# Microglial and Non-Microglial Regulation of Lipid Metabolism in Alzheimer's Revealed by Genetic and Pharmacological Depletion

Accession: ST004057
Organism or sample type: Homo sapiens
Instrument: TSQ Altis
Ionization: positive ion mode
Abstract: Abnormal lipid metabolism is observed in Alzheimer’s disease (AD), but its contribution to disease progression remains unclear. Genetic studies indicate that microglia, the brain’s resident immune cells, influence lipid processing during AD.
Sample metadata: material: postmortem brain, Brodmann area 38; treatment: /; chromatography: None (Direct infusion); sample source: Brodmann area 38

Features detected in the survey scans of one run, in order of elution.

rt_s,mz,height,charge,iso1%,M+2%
30,988.2,1.9e5,-,-,-
31,918.0,2.3e5,-,-,-
31,619.8,2.2e5,-,-,-
31,552.2,1.7e5,-,-,-
32,893.8,2.3e5,-,-,-
32,999.0,2.1e5,-,-,-
32,540.2,1.6e5,-,-,-
33,645.8,2.1e5,-,-,-
33,623.9,1.9e5,-,-,-
34,941.1,2.2e5,-,-,-
34,894.8,2.2e5,-,-,-
35,924.3,2.3e5,-,-,-
35,938.8,2.3e5,-,-,-
35,990.2,2.1e5,-,-,-
35,826.0,2.0e5,-,-,-
35,993.3,1.7e5,-,-,-
36,995.9,2.1e5,-,-,-
36,937.2,2.1e5,-,-,-
36,717.1,1.7e5,-,-,-
37,935.8,2.3e5,-,-,-
37,964.3,2.0e5,-,-,-
37,883.0,1.8e5,-,-,-
38,602.7,1.9e5,-,-,-
38,830.0,1.8e5,-,-,-
38,540.4,1.6e5,-,-,-
39,979.5,2.3e5,-,-,-
39,919.0,2.2e5,-,-,-
39,939.8,2.2e5,-,-,-
39,972.5,2.1e5,-,-,-
39,985.4,2.1e5,-,-,-
41,889.3,2.2e5,-,-,-
41,587.1,2.0e5,-,-,-
41,634.9,1.8e5,-,-,-
41,558.0,1.8e5,-,-,-
41,587.8,1.5e5,-,-,-
42,939.3,2.0e5,-,-,-
43,886.2,2.2e5,-,-,-
43,721.3,2.1e5,-,-,-
43,901.0,2.1e5,-,-,-
43,904.3,2.1e5,-,-,-
43,703.1,2.0e5,-,-,-
44,729.7,2.3e5,-,-,-
44,942.8,2.2e5,-,-,-
44,923.3,2.2e5,-,-,-
44,644.8,2.1e5,-,-,-
44,599.9,1.9e5,-,-,-
45,969.8,2.3e5,-,-,-
45,998.3,2.0e5,-,-,-
45,567.3,2.0e5,-,-,-
46,687.4,2.2e5,-,-,-
46,925.8,2.2e5,-,-,-
46,610.8,1.8e5,-,-,-
46,887.3,1.7e5,-,-,-
48,690.2,2.1e5,-,-,-
48,960.6,2.1e5,-,-,-
48,982.0,2.0e5,-,-,-
48,888.2,1.9e5,-,-,-
48,970.4,1.9e5,-,-,-
48,979.0,1.9e5,-,-,-
49,526.7,2.1e5,-,-,-
49,856.1,2.0e5,-,-,-
49,611.7,2.0e5,-,-,-
49,537.3,1.9e5,-,-,-
49,546.5,1.9e5,-,-,-
51,936.9,2.2e5,-,-,-
51,887.7,2.2e5,-,-,-
51,699.8,2.2e5,-,-,-
51,588.7,1.6e5,-,-,-
52,936.0,2.2e5,-,-,-
52,976.9,2.1e5,-,-,-
52,935.0,1.9e5,-,-,-
52,889.4,1.3e5,-,-,-
53,586.8,2.3e5,-,-,-
53,720.9,2.3e5,-,-,-
53,991.2,2.1e5,1,89,-
53,622.9,2.1e5,-,-,-
53,939.5,2.1e5,-,-,-
53,616.0,2.1e5,-,-,-
53,583.5,2.0e5,-,-,-
53,500.3,1.7e5,-,-,-
53,555.4,1.7e5,-,-,-
53,518.5,1.6e5,-,-,-
53,551.9,1.6e5,-,-,-
54,604.2,2.2e5,-,-,-
54,926.9,2.0e5,-,-,-
54,514.3,1.3e5,-,-,-
54,506.1,1.2e5,-,-,-
55,881.6,2.3e5,-,-,-
55,967.3,2.2e5,1,89,-
55,555.0,2.2e5,-,-,-
55,941.1,2.1e5,-,-,-
55,992.8,2.0e5,-,-,-
55,598.0,2.0e5,-,-,-
55,532.2,1.5e5,-,-,-
56,888.8,2.3e5,-,-,-
56,869.8,2.2e5,-,-,-
56,958.3,2.1e5,-,-,-
56,919.9,2.0e5,-,-,-
56,906.1,1.9e5,-,-,-
56,541.1,1.9e5,-,-,-
57,874.4,2.3e5,-,-,-
57,976.6,2.3e5,-,-,-
57,731.9,2.0e5,-,-,-
58,881.0,2.2e5,-,-,-
58,922.9,2.2e5,-,-,-
58,923.9,2.1e5,-,-,-
58,551.3,2.1e5,-,-,-
58,935.0,2.0e5,-,-,-
58,901.2,1.3e5,-,-,-
59,745.1,2.3e5,-,-,-
59,893.0,2.2e5,-,-,-
60,895.5,2.2e5,-,-,-
60,646.3,2.2e5,-,-,-
60,970.2,2.1e5,-,-,-
60,842.2,1.5e5,-,-,-
301,644.0,2.2e5,-,-,-
301,905.3,2.0e5,-,-,-
301,912.6,2.0e5,-,-,-
301,926.0,1.8e5,-,-,-
303,975.0,2.0e5,-,-,-
304,961.3,2.1e5,-,-,-
304,853.1,2.0e5,-,-,-
304,865.1,1.7e5,-,-,-
305,904.5,2.3e5,-,-,-
305,950.4,2.1e5,-,-,-
305,911.2,2.1e5,-,-,-
305,906.9,1.9e5,-,-,-
305,940.2,1.7e5,-,-,-
305,678.7,1.5e5,-,-,-
305,873.1,2.2e5,-,-,-
305,886.4,2.0e5,-,-,-
306,908.7,2.2e5,-,-,-
306,914.7,2.0e5,-,-,-
306,967.9,2.0e5,-,-,-
306,825.0,2.0e5,-,-,-
306,953.0,1.4e5,-,-,-
306,983.1,1.4e5,-,-,-
307,912.1,2.1e5,-,-,-
307,865.8,2.1e5,-,-,-
307,841.9,2.1e5,-,-,-
307,893.7,1.7e5,-,-,-
308,881.9,1.6e5,-,-,-
309,641.5,2.2e5,-,-,-
309,883.9,2.1e5,-,-,-
309,602.4,1.8e5,-,-,-
309,614.9,1.8e5,-,-,-
309,728.1,2.2e5,-,-,-
310,746.0,2.2e5,-,-,-
310,852.0,1.9e5,-,-,-
310,899.1,1.9e5,-,-,-
311,982.0,2.3e5,-,-,-
311,868.2,2.0e5,-,-,-
311,888.2,1.7e5,-,-,-
312,853.0,2.3e5,-,-,-
312,935.1,1.8e5,-,-,-
313,856.0,1.9e5,-,-,-
313,996.2,1.5e5,-,-,-
313,810.1,1.3e5,-,-,-
314,644.1,1.9e5,-,-,-
314,623.8,1.8e5,-,-,-
315,889.5,2.2e5,-,-,-
315,676.9,2.0e5,-,-,-
315,993.0,1.5e5,-,-,-
316,906.3,2.2e5,1,74,-
316,608.6,2.1e5,-,-,-
316,960.5,2.0e5,-,-,-
316,702.0,1.9e5,-,-,-
316,893.9,1.8e5,-,-,-
316,839.3,1.8e5,-,-,-
316,658.2,1.8e5,-,-,-
317,957.4,2.2e5,-,-,-
317,969.8,2.0e5,-,-,-
317,600.7,1.8e5,-,-,-
317,877.0,2.3e5,-,-,-
317,971.7,2.2e5,-,-,-
317,983.9,2.2e5,-,-,-
317,668.2,2.1e5,-,-,-
317,918.2,2.0e5,-,-,-
317,968.1,1.7e5,-,-,-
318,892.4,2.3e5,-,-,-
318,882.6,2.1e5,-,-,-
318,936.3,1.9e5,-,-,-
318,899.1,1.5e5,-,-,-
318,992.2,1.1e5,-,-,-
319,867.3,2.3e5,-,-,-
319,903.3,2.1e5,-,-,-
319,995.1,1.7e5,-,-,-
319,908.2,1.6e5,-,-,-
320,958.7,2.2e5,-,-,-
320,685.4,2.0e5,-,-,-
320,858.4,1.7e5,-,-,-
321,891.4,2.2e5,-,-,-
321,896.0,2.0e5,-,-,-
321,895.1,1.5e5,-,-,-
321,603.1,2.3e5,-,-,-
321,842.4,2.2e5,-,-,-
321,929.1,2.0e5,-,-,-
321,997.9,2.0e5,1,99,-
322,610.8,2.2e5,-,-,-
322,913.5,2.2e5,-,-,-
